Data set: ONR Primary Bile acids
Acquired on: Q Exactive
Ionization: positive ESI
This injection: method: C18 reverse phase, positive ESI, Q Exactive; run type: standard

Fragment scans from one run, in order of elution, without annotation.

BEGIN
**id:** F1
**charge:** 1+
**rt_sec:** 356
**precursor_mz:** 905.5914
m/e	intensity
472.2731	100
490.2841	94
454.2623	16
446.2940	14
473.2771	10
491.2873	8
428.2827	8
508.2929	5
464.3052	3
END

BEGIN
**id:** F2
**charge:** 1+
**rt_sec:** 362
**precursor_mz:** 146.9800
m/e	intensity
124.0149	100
123.9644	77
142.0255	18
64.9276	15
122.0192	11
105.9537	8
119.0490	4
97.0078	3
123.0229	3
102.9896	2
END

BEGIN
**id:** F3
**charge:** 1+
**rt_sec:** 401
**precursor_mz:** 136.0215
m/e	intensity
136.0216	100
91.0542	5
109.0761	4
76.9282	3
107.0850	2
107.0492	2
88.9520	2
94.0654	2
113.8964	2
57.0753	2
END

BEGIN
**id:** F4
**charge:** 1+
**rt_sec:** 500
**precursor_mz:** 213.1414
m/e	intensity
149.9404	100
131.9297	25
213.1421	23
167.9508	12
90.9033	10
88.0757	10
148.9434	9
145.0431	8
172.9564	7
129.0480	6
END

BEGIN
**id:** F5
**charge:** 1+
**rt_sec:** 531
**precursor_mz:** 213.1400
m/e	intensity
149.9403	100
213.1417	35
131.9297	27
145.0424	12
167.9510	9
88.0757	9
90.9033	8
195.1312	7
172.9563	7
129.0476	4
END

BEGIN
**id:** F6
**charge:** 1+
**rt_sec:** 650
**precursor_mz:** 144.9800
m/e	intensity
121.9661	100
62.9295	16
103.9552	10
120.9649	6
144.9818	2
END

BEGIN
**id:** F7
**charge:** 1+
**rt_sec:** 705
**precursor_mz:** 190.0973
m/e	intensity
190.0955	100
148.0865	36
172.0864	24
107.0604	16
149.0824	13
149.0711	11
173.0827	5
108.0559	5
155.0508	3
132.9871	3
END

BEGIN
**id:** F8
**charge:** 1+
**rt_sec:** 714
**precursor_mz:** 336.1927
m/e	intensity
336.1930	100
213.1136	33
124.0869	11
290.8758	10
218.8682	8
254.1404	4
289.8795	3
272.8656	3
311.1685	2
159.8274	2
END
